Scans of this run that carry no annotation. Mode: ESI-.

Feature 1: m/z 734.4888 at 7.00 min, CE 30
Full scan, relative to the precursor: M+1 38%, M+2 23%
734.489, 100 | 698.387, 1 | 689.472, 1 | 632.460, 1 | 626.259, 1 | 584.209, 1 | 513.169, 1 | 512.171, 3 | 511.168, 2 | 374.292, 1 | 281.249, 2 | 279.233, 2 | 269.249, 4 | 268.238, 1 | 267.234, 3 | 256.237, 1 | 255.233, 4 | 254.222, 1 | 253.218, 3 | 242.221, 1 | 241.218, 3 | 195.971, 1 | 171.007, 1 | 152.996, 2 | 116.929, 2 | 96.969, 1 | 96.962, 1 | 78.959, 1

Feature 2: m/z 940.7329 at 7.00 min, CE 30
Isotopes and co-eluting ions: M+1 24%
787.082, 7 | 683.639, 11 | 281.250, 6 | 255.235, 6 | 117.929, 7 | 116.929, 100 | 99.926, 8

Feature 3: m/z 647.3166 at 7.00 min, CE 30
629.524, 13 | 628.525, 27 | 584.289, 2 | 583.301, 17 | 515.162, 2 | 503.047, 3 | 470.211, 4 | 469.213, 30 | 462.002, 2 | 461.002, 6 | 409.233, 5 | 391.228, 8 | 389.969, 3 | 388.967, 20 | 388.909, 2 | 346.919, 10 | 269.246, 3 | 256.234, 5 | 255.266, 3 | 255.233, 100 | 241.216, 5 | 175.067, 2 | 152.996, 32 | 116.928, 3 | 96.969, 2 | 96.960, 5 | 78.959, 14 | 71.943, 2

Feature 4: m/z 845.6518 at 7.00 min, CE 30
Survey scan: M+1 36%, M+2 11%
827.449, 8 | 786.662, 14 | 785.656, 100 | 755.093, 5 | 713.038, 11 | 638.608, 8 | 281.249, 11 | 279.235, 8 | 245.188, 4 | 171.128, 4 | 168.043, 27 | 119.036, 5 | 117.929, 10 | 116.929, 87 | 101.025, 5 | 100.934, 5 | 99.926, 6 | 94.078, 5 | 89.025, 8

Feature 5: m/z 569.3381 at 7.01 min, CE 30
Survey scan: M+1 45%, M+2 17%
525.334, 6 | 524.338, 3 | 507.326, 6 | 506.321, 2 | 490.437, 2 | 446.451, 2 | 420.301, 1 | 394.237, 6 | 393.235, 85 | 392.237, 100 | 392.183, 1 | 391.235, 60 | 391.169, 2 | 225.128, 1

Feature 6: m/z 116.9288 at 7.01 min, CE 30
116.929, 100 | 99.926, 2

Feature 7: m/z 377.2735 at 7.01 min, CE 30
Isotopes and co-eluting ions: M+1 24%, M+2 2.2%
365.446, 77 | 324.140, 100 | 76.389, 90 | 71.835, 92 | 66.534, 94 | 60.185, 84 | 54.528, 75

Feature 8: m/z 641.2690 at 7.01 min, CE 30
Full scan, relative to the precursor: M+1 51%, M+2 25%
595.378, 4 | 585.292, 3 | 508.323, 5 | 507.323, 4 | 506.328, 7 | 505.322, 43 | 472.218, 3 | 471.217, 5 | 470.216, 3 | 469.209, 3 | 464.277, 5 | 463.275, 50 | 236.028, 2 | 117.929, 5 | 116.929, 100 | 96.961, 5 | 71.063, 2

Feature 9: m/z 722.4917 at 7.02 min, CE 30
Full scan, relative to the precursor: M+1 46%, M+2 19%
722.490, 100 | 280.237, 1 | 279.234, 6 | 277.217, 1 | 255.234, 1 | 241.218, 1 | 152.996, 1 | 116.929, 1 | 96.960, 1

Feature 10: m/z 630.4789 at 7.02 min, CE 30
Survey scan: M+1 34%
630.479, 100 | 586.294, 1 | 585.299, 7 | 464.100, 1 | 463.097, 4 | 462.100, 2 | 461.099, 6 | 317.216, 1 | 96.960, 14 | 70.055, 4

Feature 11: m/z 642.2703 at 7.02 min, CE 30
596.381, 3 | 512.782, 3 | 511.169, 45 | 506.324, 22 | 505.322, 42 | 471.214, 4 | 465.275, 4 | 464.278, 26 | 463.275, 47 | 301.718, 3 | 117.929, 17 | 116.929, 100 | 96.961, 24

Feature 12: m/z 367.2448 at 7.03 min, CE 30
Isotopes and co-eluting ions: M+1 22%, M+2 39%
335.942, 99 | 65.125, 100 | 62.564, 77 | 55.580, 90

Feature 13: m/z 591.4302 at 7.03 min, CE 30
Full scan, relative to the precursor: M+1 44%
337.169, 3 | 334.215, 2 | 333.212, 34 | 258.216, 6 | 257.213, 100 | 211.207, 1 | 96.960, 5 | 80.965, 6

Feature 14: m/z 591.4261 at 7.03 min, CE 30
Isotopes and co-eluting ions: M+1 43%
337.169, 3 | 334.215, 2 | 333.211, 33 | 258.216, 6 | 257.213, 100 | 211.207, 1 | 96.960, 5 | 80.965, 7

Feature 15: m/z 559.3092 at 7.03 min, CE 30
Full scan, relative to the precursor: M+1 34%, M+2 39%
469.219, 25 | 391.230, 100 | 227.202, 46 | 97.938, 22 | 73.990, 22

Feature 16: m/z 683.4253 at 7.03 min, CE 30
665.634, 3 | 664.629, 6 | 646.619, 4 | 506.323, 16 | 505.322, 100 | 439.400, 13 | 438.396, 40 | 427.400, 15 | 426.396, 55 | 424.380, 6 | 409.388, 3 | 408.386, 9 | 390.375, 4 | 384.357, 19 | 383.354, 77 | 382.370, 18 | 378.374, 3 | 365.344, 8 | 338.354, 8 | 337.349, 35 | 316.288, 5 | 308.259, 3 | 284.260, 10 | 280.264, 3 | 267.234, 21 | 256.236, 4 | 255.234, 22 | 88.041, 4

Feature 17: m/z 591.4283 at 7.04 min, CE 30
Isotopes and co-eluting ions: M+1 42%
337.169, 4 | 334.214, 3 | 333.211, 34 | 258.216, 6 | 257.213, 100 | 257.186, 2 | 211.207, 2 | 96.960, 5 | 80.965, 7

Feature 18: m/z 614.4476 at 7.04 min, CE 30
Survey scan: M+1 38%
614.450, 100 | 532.484, 1 | 412.186, 1 | 410.204, 3 | 409.203, 2 | 382.215, 1 | 381.211, 1 | 348.221, 1 | 294.247, 1 | 283.265, 3 | 283.230, 1 | 281.251, 1 | 80.966, 2 | 79.958, 1

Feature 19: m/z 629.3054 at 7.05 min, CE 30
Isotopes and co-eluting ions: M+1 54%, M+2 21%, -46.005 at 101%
585.461, 1 | 584.301, 20 | 583.300, 100 | 582.544, 2 | 576.187, 2 | 575.186, 4 | 565.292, 1 | 462.104, 9 | 461.099, 47 | 451.202, 2 | 426.244, 2 | 409.200, 1 | 362.237, 2 | 329.001, 2 | 310.060, 1 | 297.244, 2 | 296.271, 1 | 295.266, 2 | 158.103, 1 | 96.960, 14 | 70.055, 12

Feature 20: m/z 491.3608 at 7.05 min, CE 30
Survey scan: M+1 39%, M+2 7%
445.358, 2 | 434.267, 12 | 433.264, 100 | 433.198, 2 | 395.400, 1 | 331.269, 3 | 146.892, 1 | 133.066, 2 | 57.042, 1

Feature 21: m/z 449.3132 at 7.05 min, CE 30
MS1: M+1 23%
391.222, 28 | 271.034, 49 | 269.036, 17 | 227.005, 100 | 226.009, 49 | 225.009, 96 | 177.798, 18

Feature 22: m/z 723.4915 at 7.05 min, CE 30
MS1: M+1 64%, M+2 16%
723.493, 100 | 705.232, 2 | 446.985, 1 | 438.372, 2 | 415.227, 2 | 382.078, 1 | 304.993, 1 | 283.264, 3 | 281.247, 4 | 280.236, 12 | 279.234, 72 | 278.222, 3 | 277.218, 10 | 256.238, 2 | 255.233, 2 | 253.218, 2 | 152.996, 11 | 116.929, 9 | 96.961, 2 | 78.959, 2

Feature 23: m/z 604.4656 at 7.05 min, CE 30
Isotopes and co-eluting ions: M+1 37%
604.460, 100 | 590.382, 2 | 532.376, 2 | 531.371, 20 | 517.351, 1 | 514.361, 1 | 513.360, 8 | 499.343, 1 | 445.372, 1 | 366.869, 1 | 364.862, 1 | 355.322, 1 | 350.239, 1 | 229.003, 1 | 193.050, 1 | 175.040, 13 | 116.928, 1 | 96.960, 1

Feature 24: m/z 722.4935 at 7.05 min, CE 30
722.490, 100 | 705.237, 1 | 704.231, 2 | 691.114, 1 | 684.642, 1 | 683.642, 2 | 415.227, 1 | 303.234, 1 | 283.264, 1 | 281.249, 2 | 280.238, 3 | 279.234, 34 | 277.218, 9 | 270.253, 1 | 269.249, 3 | 256.237, 2 | 255.233, 5 | 253.217, 2 | 242.221, 2 | 241.218, 4 | 178.994, 1 | 171.007, 1 | 152.996, 7 | 118.928, 1 | 117.929, 1 | 116.929, 6 | 96.961, 1 | 78.959, 1

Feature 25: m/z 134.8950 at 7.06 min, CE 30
134.895, 100 | 134.868, 5 | 134.048, 1

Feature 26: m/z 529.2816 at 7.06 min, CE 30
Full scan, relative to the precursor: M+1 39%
512.173, 20 | 511.170, 100 | 393.236, 48 | 392.239, 60 | 391.232, 31 | 152.827, 7 | 116.929, 12 | 96.960, 7 | 68.964, 7

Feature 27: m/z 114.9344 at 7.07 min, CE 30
114.934, 100 | 97.932, 2

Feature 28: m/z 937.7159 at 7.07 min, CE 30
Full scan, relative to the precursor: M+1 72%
892.640, 3 | 891.625, 5 | 767.469, 7 | 749.461, 8 | 682.636, 10 | 675.519, 3 | 627.256, 9 | 626.261, 5 | 625.250, 4 | 613.233, 5 | 612.221, 6 | 585.173, 3 | 542.213, 5 | 541.211, 23 | 540.206, 8 | 527.189, 5 | 526.187, 20 | 383.354, 4 | 281.250, 6 | 280.236, 6 | 279.234, 28 | 255.234, 9 | 241.219, 3 | 117.930, 7 | 116.929, 100 | 114.934, 4 | 100.934, 16 | 99.926, 7

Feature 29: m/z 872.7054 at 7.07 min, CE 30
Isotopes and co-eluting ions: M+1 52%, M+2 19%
872.705, 100 | 812.667, 1 | 705.500, 3 | 577.309, 3 | 529.392, 1 | 367.361, 1 | 281.249, 1 | 225.008, 4 | 116.929, 5 | 97.081, 1 | 97.067, 4 | 96.969, 5 | 96.960, 5

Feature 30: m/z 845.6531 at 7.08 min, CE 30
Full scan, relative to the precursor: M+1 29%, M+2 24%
786.660, 11 | 785.656, 67 | 755.092, 5 | 714.038, 6 | 713.042, 13 | 346.205, 3 | 281.250, 10 | 279.233, 6 | 194.907, 4 | 168.044, 13 | 164.968, 4 | 117.929, 7 | 116.929, 100 | 114.935, 3 | 101.025, 6 | 99.926, 6 | 94.078, 4 | 89.025, 5

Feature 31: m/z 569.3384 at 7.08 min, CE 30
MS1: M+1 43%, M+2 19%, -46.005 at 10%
523.332, 4 | 505.322, 3 | 392.237, 11 | 391.235, 100

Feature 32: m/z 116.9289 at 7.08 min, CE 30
116.929, 100 | 99.926, 2

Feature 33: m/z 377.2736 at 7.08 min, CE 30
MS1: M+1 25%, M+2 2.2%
175.766, 96 | 160.066, 91 | 112.623, 86 | 110.870, 100 | 58.519, 97 | 57.412, 91 | 54.176, 96

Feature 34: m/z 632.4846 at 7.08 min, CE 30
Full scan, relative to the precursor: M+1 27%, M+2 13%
632.481, 100 | 587.458, 1 | 586.459, 1 | 586.301, 3 | 464.100, 1 | 463.099, 1 | 462.100, 2 | 241.218, 1 | 98.956, 2 | 96.960, 12

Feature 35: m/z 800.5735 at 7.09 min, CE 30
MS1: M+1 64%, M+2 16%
117.929, 5 | 116.929, 100 | 114.934, 1 | 99.926, 4

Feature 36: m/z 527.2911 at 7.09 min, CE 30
481.285, 6 | 465.253, 3 | 463.282, 4 | 395.240, 3 | 394.239, 5 | 393.238, 5 | 392.237, 16 | 391.235, 100 | 391.189, 2 | 391.169, 3 | 327.347, 2 | 295.818, 2 | 276.852, 1 | 164.185, 2 | 116.929, 18 | 61.989, 2

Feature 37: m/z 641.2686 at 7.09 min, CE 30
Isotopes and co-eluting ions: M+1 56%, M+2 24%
595.372, 3 | 585.306, 2 | 584.296, 1 | 579.345, 2 | 554.605, 1 | 508.324, 4 | 507.321, 3 | 506.327, 5 | 505.322, 35 | 472.213, 2 | 471.214, 5 | 470.213, 5 | 469.211, 2 | 464.274, 4 | 463.275, 39 | 463.099, 2 | 462.100, 1 | 432.392, 1 | 391.234, 1 | 384.346, 1 | 374.238, 3 | 341.308, 1 | 295.301, 1 | 117.929, 3 | 116.929, 100 | 114.934, 2 | 99.926, 2 | 78.959, 1

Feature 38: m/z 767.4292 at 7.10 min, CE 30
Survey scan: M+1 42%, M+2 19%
751.598, 2 | 749.460, 4 | 748.466, 3 | 599.043, 2 | 504.053, 1 | 503.054, 7 | 353.344, 10 | 304.237, 1 | 303.233, 4 | 283.265, 2 | 279.234, 1 | 277.217, 4 | 152.997, 4 | 150.064, 4 | 149.061, 14 | 117.929, 5 | 116.929, 100 | 114.934, 1 | 99.926, 3

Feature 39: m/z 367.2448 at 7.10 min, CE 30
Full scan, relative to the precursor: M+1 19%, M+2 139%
314.988, 65 | 255.235, 93 | 231.068, 100 | 73.088, 78

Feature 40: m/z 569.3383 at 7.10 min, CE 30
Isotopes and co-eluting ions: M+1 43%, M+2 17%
525.334, 7 | 524.337, 3 | 507.326, 3 | 506.323, 3 | 394.237, 5 | 393.235, 89 | 392.237, 100 | 392.184, 1 | 391.334, 2 | 391.235, 63 | 391.168, 2 | 239.203, 3 | 87.982, 1 | 80.966, 2

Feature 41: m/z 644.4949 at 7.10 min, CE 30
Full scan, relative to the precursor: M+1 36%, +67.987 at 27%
644.495, 100 | 627.524, 4 | 626.256, 1 | 513.171, 2 | 512.170, 8 | 511.173, 2 | 311.299, 1 | 255.234, 1 | 117.930, 1 | 116.929, 1 | 96.960, 6

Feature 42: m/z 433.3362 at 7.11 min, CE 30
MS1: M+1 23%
433.336, 100 | 96.960, 3

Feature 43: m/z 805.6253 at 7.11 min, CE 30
760.622, 5 | 759.615, 2 | 746.569, 2 | 742.616, 2 | 629.526, 15 | 628.525, 100 | 627.655, 3 | 627.523, 88 | 627.386, 2 | 561.685, 2 | 532.025, 1 | 504.063, 2 | 474.296, 2 | 391.235, 4 | 283.264, 15 | 282.252, 7 | 281.249, 9 | 256.237, 3 | 255.233, 18 | 241.012, 2 | 116.929, 6 | 96.960, 16

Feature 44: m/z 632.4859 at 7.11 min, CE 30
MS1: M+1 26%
587.304, 8 | 586.300, 36 | 573.434, 10 | 572.436, 48 | 464.095, 16 | 463.100, 14 | 462.103, 35 | 461.098, 12 | 350.798, 6 | 317.216, 39 | 191.982, 7 | 190.020, 5 | 116.929, 6 | 98.957, 10 | 96.960, 100

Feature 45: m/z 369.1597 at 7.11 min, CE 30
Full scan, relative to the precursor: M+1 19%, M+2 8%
337.218, 30 | 323.333, 29 | 323.155, 19 | 209.069, 9 | 193.124, 84 | 168.990, 41 | 163.113, 100 | 81.006, 9 | 61.005, 9 | 54.027, 8 | 52.033, 7

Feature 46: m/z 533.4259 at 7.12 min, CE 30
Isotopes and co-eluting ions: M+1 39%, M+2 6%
533.426, 100 | 246.830, 1 | 180.891, 2 | 116.929, 1 | 96.960, 6

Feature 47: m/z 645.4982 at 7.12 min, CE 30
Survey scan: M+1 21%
645.499, 100 | 628.526, 2 | 627.522, 16 | 600.478, 1 | 513.167, 4 | 512.173, 1 | 511.165, 1 | 391.236, 1 | 152.996, 1 | 96.960, 13

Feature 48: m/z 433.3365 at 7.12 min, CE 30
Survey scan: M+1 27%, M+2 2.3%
433.337, 100 | 96.960, 6

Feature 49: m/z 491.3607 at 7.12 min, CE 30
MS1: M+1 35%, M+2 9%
485.214, 1 | 445.354, 3 | 434.267, 12 | 433.264, 100 | 331.269, 2 | 321.353, 1 | 227.151, 1 | 60.983, 1

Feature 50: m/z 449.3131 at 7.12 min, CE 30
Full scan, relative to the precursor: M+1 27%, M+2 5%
391.218, 100 | 271.033, 94 | 137.098, 35 | 59.968, 37

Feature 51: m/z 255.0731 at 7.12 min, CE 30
190.027, 93 | 140.972, 100 | 93.106, 97 | 70.914, 93

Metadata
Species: Staphylococcus xylosus
Acquired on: Thermo Orbitrap Exploris 120
Method: negative ion mode
Material: sterilized milk culture
Group: psychrophile
Treatment: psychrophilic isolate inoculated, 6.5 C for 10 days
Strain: isolate E63
This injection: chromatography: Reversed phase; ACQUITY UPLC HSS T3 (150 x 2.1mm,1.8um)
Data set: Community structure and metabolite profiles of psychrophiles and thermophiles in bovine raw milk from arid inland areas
